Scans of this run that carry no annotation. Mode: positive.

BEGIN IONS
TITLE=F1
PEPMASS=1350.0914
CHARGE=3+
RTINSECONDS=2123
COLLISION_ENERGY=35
1780.527 4
1698.855 11
1642.510 100
1641.817 35
1633.509 4
1550.207 6
1477.448 5
1476.577 27
1403.054 6
1198.805 7
1132.884 7
765.092 7
652.197 11
488.958 4
END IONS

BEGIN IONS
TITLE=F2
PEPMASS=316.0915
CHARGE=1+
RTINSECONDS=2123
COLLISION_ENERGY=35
300.984 4
300.227 5
298.316 100
297.366 44
295.186 5
292.695 8
288.187 15
286.149 5
280.280 33
279.203 7
275.043 11
270.038 5
260.969 17
250.266 7
END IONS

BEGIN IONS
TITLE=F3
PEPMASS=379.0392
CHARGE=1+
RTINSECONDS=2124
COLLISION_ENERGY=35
311.003 100
309.982 32
END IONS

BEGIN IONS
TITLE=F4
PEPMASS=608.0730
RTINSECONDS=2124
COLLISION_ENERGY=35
591.980 25
589.972 100
577.035 6
576.032 14
561.062 11
516.001 7
441.905 83
427.064 15
396.218 19
395.222 81
367.836 14
363.160 7
352.974 8
349.959 8
END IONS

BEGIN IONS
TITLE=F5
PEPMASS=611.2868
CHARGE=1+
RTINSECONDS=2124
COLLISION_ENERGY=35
593.206 8
579.260 14
578.227 30
450.209 24
449.193 100
448.168 45
437.220 13
399.270 18
398.264 100
397.251 41
369.240 9
366.193 15
196.095 8
195.068 13
END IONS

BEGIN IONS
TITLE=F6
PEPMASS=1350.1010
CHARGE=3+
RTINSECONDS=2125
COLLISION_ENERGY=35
1780.189 4
1698.721 10
1642.526 100
1641.802 31
1476.884 18
1476.242 9
1403.068 8
1199.020 3
1132.811 6
1095.119 5
1078.168 4
765.174 5
652.004 7
488.972 4
END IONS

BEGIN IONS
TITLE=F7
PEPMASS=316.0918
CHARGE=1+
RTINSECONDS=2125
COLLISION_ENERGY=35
304.375 4
300.004 6
298.240 100
297.267 15
287.886 4
280.227 27
279.073 4
274.266 6
272.944 9
262.322 6
261.024 16
254.307 7
250.282 7
242.202 13
END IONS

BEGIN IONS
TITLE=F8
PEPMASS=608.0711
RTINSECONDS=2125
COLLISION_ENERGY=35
592.045 16
590.040 65
589.359 13
577.077 6
575.954 12
560.957 9
441.876 71
427.084 17
396.277 21
395.261 100
367.750 10
363.249 7
352.944 10
350.010 9
END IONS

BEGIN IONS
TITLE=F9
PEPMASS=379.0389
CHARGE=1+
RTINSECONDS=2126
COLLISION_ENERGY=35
310.992 100
310.009 31
END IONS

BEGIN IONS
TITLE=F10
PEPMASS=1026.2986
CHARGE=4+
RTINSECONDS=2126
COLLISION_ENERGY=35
1353.661 12
1199.392 17
1113.863 10
1064.370 11
997.135 100
992.670 31
991.313 24
990.260 23
987.842 13
968.805 34
939.235 11
938.261 16
882.144 12
853.479 14
END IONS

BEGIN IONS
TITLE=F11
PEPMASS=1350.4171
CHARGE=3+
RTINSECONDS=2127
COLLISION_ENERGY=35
1698.861 7
1642.610 100
1641.930 19
1550.408 3
1477.316 12
1476.573 17
1403.099 5
1198.953 8
1132.943 7
1095.471 3
1078.167 4
765.068 6
652.050 10
488.957 3
END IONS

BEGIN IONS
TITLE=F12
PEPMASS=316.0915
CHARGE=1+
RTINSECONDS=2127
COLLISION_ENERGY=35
308.016 6
298.277 100
297.271 34
294.873 9
288.040 10
280.327 29
274.822 9
273.158 8
269.239 6
262.229 4
261.102 18
250.074 5
238.252 4
237.223 3
END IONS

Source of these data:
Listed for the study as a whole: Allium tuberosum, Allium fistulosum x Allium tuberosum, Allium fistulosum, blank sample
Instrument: LTQ-FT (Thermo Fisher Scientific)
Sample: tissue: leaf; organism: Allium fistulosum; cultivar: Nissatonegi
Data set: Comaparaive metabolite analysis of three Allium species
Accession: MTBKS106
